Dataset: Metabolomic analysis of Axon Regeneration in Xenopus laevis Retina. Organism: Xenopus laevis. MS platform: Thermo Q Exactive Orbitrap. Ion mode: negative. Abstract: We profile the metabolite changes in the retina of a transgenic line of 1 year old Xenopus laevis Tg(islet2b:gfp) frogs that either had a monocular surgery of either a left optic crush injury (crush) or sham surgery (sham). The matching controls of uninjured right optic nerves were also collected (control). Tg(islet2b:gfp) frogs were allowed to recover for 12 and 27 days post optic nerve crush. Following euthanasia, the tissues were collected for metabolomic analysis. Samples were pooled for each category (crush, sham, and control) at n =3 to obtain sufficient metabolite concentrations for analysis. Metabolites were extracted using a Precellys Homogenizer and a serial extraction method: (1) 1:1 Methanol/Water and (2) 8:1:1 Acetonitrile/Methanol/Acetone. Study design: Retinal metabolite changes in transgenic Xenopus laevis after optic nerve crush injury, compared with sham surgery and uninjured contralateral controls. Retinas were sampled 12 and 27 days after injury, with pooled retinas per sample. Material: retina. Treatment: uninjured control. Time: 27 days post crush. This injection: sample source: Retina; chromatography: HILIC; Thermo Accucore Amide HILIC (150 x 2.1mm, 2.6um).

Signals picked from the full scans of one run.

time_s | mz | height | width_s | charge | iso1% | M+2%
509 | 174.9554 | 9.7e3 | 6 | - | - | -
513 | 82.9707 | 1.4e4 | 4 | - | - | -
516 | 112.9845 | 1.6e5 | 4 | - | - | -
516 | 160.8412 | 8.9e4 | 3 | - | - | -
516 | 172.0873 | 4.0e4 | 3 | - | - | -
516 | 180.9724 | 3.2e4 | 4 | - | - | -
516 | 132.8668 | 2.6e4 | 4 | - | - | -
516 | 164.8353 | 2.4e4 | 3 | - | - | -
516 | 208.0643 | 1.7e4 | 6 | - | - | -
516 | 248.9605 | 1.6e4 | 4 | - | - | -
516 | 134.8639 | 1.5e4 | 3 | - | - | -
516 | 170.9435 | 1.1e4 | 6 | - | - | -
516 | 208.9342 | 1.1e4 | 12 | - | - | -
520 | 91.0024 | 2.0e5 | 4 | - | - | -
521 | 160.8412 | 1.1e5 | 3 | - | - | -
521 | 162.8383 | 1.0e5 | 3 | - | - | -
521 | 172.0873 | 4.4e4 | 4 | - | - | -
521 | 180.9724 | 3.3e4 | 4 | - | - | -
521 | 164.8353 | 3.2e4 | 3 | - | - | -
521 | 132.8668 | 3.0e4 | 4 | - | - | -
521 | 208.9342 | 1.8e4 | 4 | - | - | -
521 | 208.0643 | 1.7e4 | 4 | - | - | -
521 | 170.9435 | 1.2e4 | 4 | - | - | -
521 | 238.9316 | 8.2e3 | 13 | - | - | -
522 | 80.9736 | 4.2e4 | 5 | - | - | -
522 | 102.9556 | 1.9e4 | 3 | - | - | -
522 | 82.9529 | 8.0e3 | 4 | - | - | -
525 | 162.8383 | 1.2e5 | 4 | - | - | -
525 | 132.8668 | 2.5e4 | 4 | - | - | -
527 | 80.9736 | 3.3e4 | 4 | - | - | -
527 | 105.0181 | 1.7e4 | 4 | - | - | -
527 | 102.9556 | 1.5e4 | 4 | - | - | -
528 | 248.9605 | 2.0e4 | 9 | - | - | -
528 | 158.8459 | 1.2e4 | 13 | - | - | -
531 | 160.8412 | 2.2e5 | 4 | - | - | -
531 | 164.8353 | 6.7e4 | 4 | - | - | -
531 | 134.8638 | 2.0e4 | 6 | - | - | -
537 | 112.9845 | 2.3e5 | 4 | 1 | 2 | -
537 | 160.8412 | 2.2e5 | 4 | - | - | -
537 | 164.8353 | 6.3e4 | 5 | - | - | -
537 | 180.9724 | 4.8e4 | 4 | - | - | -
537 | 80.9736 | 4.2e4 | 3 | - | - | -
537 | 172.0873 | 4.1e4 | 4 | 1 | 10 | -
537 | 132.8668 | 3.3e4 | 3 | - | - | -
537 | 190.9279 | 2.8e4 | 5 | - | - | -
537 | 170.8701 | 2.6e4 | 4 | - | - | -
537 | 158.9777 | 2.4e4 | 7 | - | - | -
537 | 208.0643 | 2.3e4 | 4 | - | - | -
537 | 248.9605 | 2.2e4 | 4 | - | - | -
537 | 134.8639 | 2.0e4 | 6 | - | - | -
537 | 172.8671 | 1.5e4 | 4 | - | - | -
537 | 134.8650 | 1.5e4 | 4 | - | - | -
537 | 180.8990 | 1.3e4 | 4 | - | - | -
537 | 170.9435 | 1.2e4 | 5 | - | - | -
537 | 174.9554 | 9.8e3 | 5 | - | - | -
537 | 136.8621 | 9.7e3 | 7 | - | - | -
537 | 226.9657 | 9.1e3 | 4 | - | - | -
537 | 127.0002 | 8.9e3 | 5 | - | - | -
537 | 128.9585 | 8.9e3 | 4 | - | - | -
537 | 316.9481 | 8.9e3 | 6 | - | - | -
537 | 258.9160 | 8.8e3 | 4 | - | - | -
538 | 92.0058 | 1.0e4 | 3 | - | - | -
538 | 82.9529 | 8.1e3 | 3 | - | - | -
544 | 91.0024 | 2.6e5 | 3 | 1 | 2 | -
544 | 80.9736 | 1.8e4 | 3 | - | - | -
545 | 160.8412 | 1.9e5 | 4 | - | - | -
545 | 162.8382 | 1.7e5 | 4 | - | - | -
545 | 164.8353 | 5.5e4 | 4 | - | - | -
545 | 180.9724 | 3.5e4 | 4 | - | - | -
545 | 170.8701 | 2.5e4 | 4 | - | - | -
545 | 248.9605 | 1.8e4 | 4 | - | - | -
545 | 158.8459 | 1.1e4 | 4 | - | - | -
545 | 316.9480 | 8.3e3 | 4 | - | - | -
550 | 80.9736 | 3.7e4 | 5 | - | - | -
550 | 105.0181 | 2.7e4 | 4 | - | - | -
550 | 82.9706 | 1.5e4 | 4 | - | - | -
550 | 102.9556 | 1.1e4 | 5 | - | - | -
552 | 160.8412 | 1.6e5 | 5 | - | - | -
552 | 162.8383 | 1.5e5 | 5 | - | - | -
552 | 112.9845 | 1.4e5 | 7 | - | - | -
552 | 164.8353 | 4.7e4 | 5 | - | - | -
552 | 172.0873 | 3.1e4 | 7 | - | - | -
552 | 132.8668 | 2.4e4 | 5 | - | - | -
552 | 170.8701 | 2.1e4 | 6 | - | - | -
552 | 158.9777 | 1.5e4 | 6 | 1 | 16 | -
552 | 172.8672 | 1.5e4 | 12 | - | - | -
552 | 208.0643 | 1.3e4 | 7 | - | - | -
552 | 180.8990 | 1.1e4 | 12 | - | - | -
552 | 158.8459 | 8.7e3 | 6 | - | - | -
559 | 160.8412 | 5.4e4 | 4 | - | - | -
559 | 105.0181 | 2.4e4 | 4 | - | - | -
563 | 91.0024 | 1.4e5 | 5 | - | - | -
563 | 160.8417 | 2.8e4 | 5 | - | - | -
564 | 160.8412 | 1.5e5 | 3 | - | - | -
564 | 162.8383 | 1.5e5 | 3 | - | - | -
564 | 172.0873 | 3.3e4 | 5 | - | - | -
564 | 180.9724 | 2.7e4 | 4 | - | - | -
564 | 132.8668 | 2.6e4 | 3 | - | - | -
564 | 158.9777 | 2.1e4 | 3 | - | - | -
564 | 134.8639 | 1.5e4 | 3 | - | - | -
564 | 208.0643 | 1.4e4 | 6 | 1 | 15 | -
564 | 248.9605 | 1.3e4 | 5 | - | - | -
564 | 158.8459 | 1.1e4 | 4 | - | - | -
564 | 127.0002 | 8.3e3 | 3 | - | - | -
567 | 80.9736 | 3.8e4 | 4 | - | - | -
567 | 105.0182 | 2.7e4 | 4 | - | - | -
567 | 82.9707 | 1.4e4 | 5 | - | - | -
567 | 102.9556 | 9.7e3 | 7 | - | - | -
567 | 92.0058 | 9.5e3 | 7 | - | - | -
570 | 160.8412 | 1.8e5 | 3 | - | - | -
570 | 162.8383 | 1.7e5 | 3 | - | - | -
570 | 164.8353 | 5.4e4 | 6 | - | - | -
570 | 190.9279 | 2.7e4 | 6 | - | - | -
570 | 172.8672 | 1.4e4 | 7 | - | - | -
570 | 180.8990 | 1.1e4 | 7 | - | - | -
570 | 204.9437 | 8.7e3 | 7 | - | - | -
571 | 112.9845 | 2.0e5 | 4 | - | - | -
571 | 180.9724 | 3.5e4 | 4 | - | - | -
571 | 105.0181 | 2.3e4 | 4 | - | - | -
571 | 158.9777 | 2.3e4 | 3 | 1 | 15 | 15
571 | 170.8701 | 2.1e4 | 5 | - | - | -
571 | 208.0643 | 1.7e4 | 3 | - | - | -
571 | 248.9605 | 1.4e4 | 4 | - | - | -
571 | 174.9554 | 1.3e4 | 5 | - | - | -
571 | 127.0002 | 1.1e4 | 3 | - | - | -
571 | 136.8621 | 9.7e3 | 5 | - | - | -
571 | 208.9342 | 8.8e3 | 4 | - | - | -
571 | 128.9585 | 8.4e3 | 5 | - | - | -
583 | 91.0024 | 1.2e5 | 4 | - | - | -
583 | 172.0872 | 2.3e4 | 4 | - | - | -
589 | 91.0024 | 1.2e5 | 3 | 1 | 8 | -
590 | 80.9736 | 3.9e4 | 3 | - | - | -
590 | 172.0873 | 2.4e4 | 8 | - | - | -
590 | 208.0643 | 1.1e4 | 8 | - | - | -
591 | 112.9845 | 1.1e5 | 6 | 1 | 3 | -
592 | 160.8412 | 9.9e4 | 5 | - | - | -
592 | 162.8383 | 8.8e4 | 4 | - | - | -
592 | 164.8353 | 2.8e4 | 5 | - | - | -
592 | 174.9554 | 2.0e4 | 7 | - | - | -
592 | 134.8639 | 1.4e4 | 5 | - | - | -
592 | 172.8671 | 1.1e4 | 6 | - | - | -
592 | 208.9342 | 8.5e3 | 5 | - | - | -
595 | 105.0182 | 4.6e4 | 5 | - | - | -
595 | 180.9724 | 2.1e4 | 8 | - | - | -
595 | 119.0339 | 1.3e4 | 5 | - | - | -
595 | 134.8641 | 1.2e4 | 3 | - | - | -
595 | 248.9605 | 1.0e4 | 7 | - | - | -
602 | 160.8412 | 1.6e5 | 5 | 1 | 5 | -
604 | 162.8383 | 2.7e5 | 7 | 1 | 2 | 32
604 | 134.8639 | 3.2e4 | 5 | - | - | -
604 | 172.8672 | 2.1e4 | 13 | - | - | -
604 | 197.8075 | 1.7e4 | 7 | - | - | -
604 | 158.8459 | 1.7e4 | 14 | - | - | -
604 | 127.0002 | 1.5e4 | 7 | - | - | -
604 | 258.9160 | 1.1e4 | 10 | - | - | -
604 | 128.9585 | 1.0e4 | 5 | - | - | -
604 | 199.8045 | 9.0e3 | 7 | - | - | -
604 | 166.8324 | 8.8e3 | 14 | - | - | -
607 | 160.8412 | 2.0e5 | 4 | - | - | -
607 | 170.8701 | 3.0e4 | 13 | - | - | -
607 | 204.9437 | 1.9e4 | 9 | - | - | -
607 | 91.0020 | 1.2e4 | 8 | - | - | -
607 | 421.2271 | 1.0e4 | 10 | 1 | 26 | -
609 | 174.9554 | 4.8e4 | 12 | 1 | 3 | -
609 | 172.0873 | 4.4e4 | 5 | 1 | 11 | -
609 | 132.8668 | 3.9e4 | 5 | - | - | -
609 | 134.8638 | 2.5e4 | 4 | - | - | -
609 | 208.0643 | 2.5e4 | 6 | - | - | -
609 | 188.9712 | 2.2e4 | 6 | 1 | 6 | -
609 | 92.0058 | 1.9e4 | 17 | - | - | -
609 | 82.9707 | 1.8e4 | 6 | - | - | -
609 | 134.8651 | 1.8e4 | 4 | - | - | -
609 | 119.0339 | 1.6e4 | 10 | - | - | -
609 | 158.9777 | 1.4e4 | 13 | 1 | 16 | -
609 | 136.8621 | 1.3e4 | 5 | - | - | -
609 | 242.9435 | 1.1e4 | 6 | - | - | -
609 | 248.9606 | 1.0e4 | 5 | - | - | -
609 | 128.9586 | 9.7e3 | 5 | - | - | -
609 | 164.9265 | 9.6e3 | 13 | - | - | -
609 | 210.0614 | 8.1e3 | 13 | - | - | -
610 | 112.9845 | 1.8e5 | 4 | - | - | -
610 | 80.9736 | 7.9e4 | 5 | - | - | -
610 | 105.0182 | 6.8e4 | 3 | - | - | -
610 | 134.8639 | 2.3e4 | 9 | - | - | -
616 | 160.8412 | 8.9e4 | 12 | - | - | -
616 | 188.9712 | 1.8e4 | 8 | - | - | -
618 | 132.8668 | 3.1e4 | 6 | - | - | -
624 | 112.9845 | 6.9e4 | 4 | - | - | -
624 | 105.0181 | 6.2e4 | 6 | - | - | -
624 | 174.9554 | 1.7e4 | 5 | - | - | -
624 | 208.0643 | 1.2e4 | 4 | - | - | -
624 | 180.9724 | 1.1e4 | 4 | - | - | -
629 | 160.8412 | 8.5e4 | 4 | - | - | -
629 | 162.8383 | 7.6e4 | 4 | - | - | -
629 | 80.9736 | 7.2e4 | 6 | - | - | -
629 | 174.9554 | 3.3e4 | 3 | - | - | -
629 | 172.0873 | 2.9e4 | 3 | - | - | -
629 | 82.9707 | 2.5e4 | 8 | - | - | -
629 | 132.8668 | 2.5e4 | 4 | - | - | -
629 | 119.0339 | 2.1e4 | 5 | - | - | -
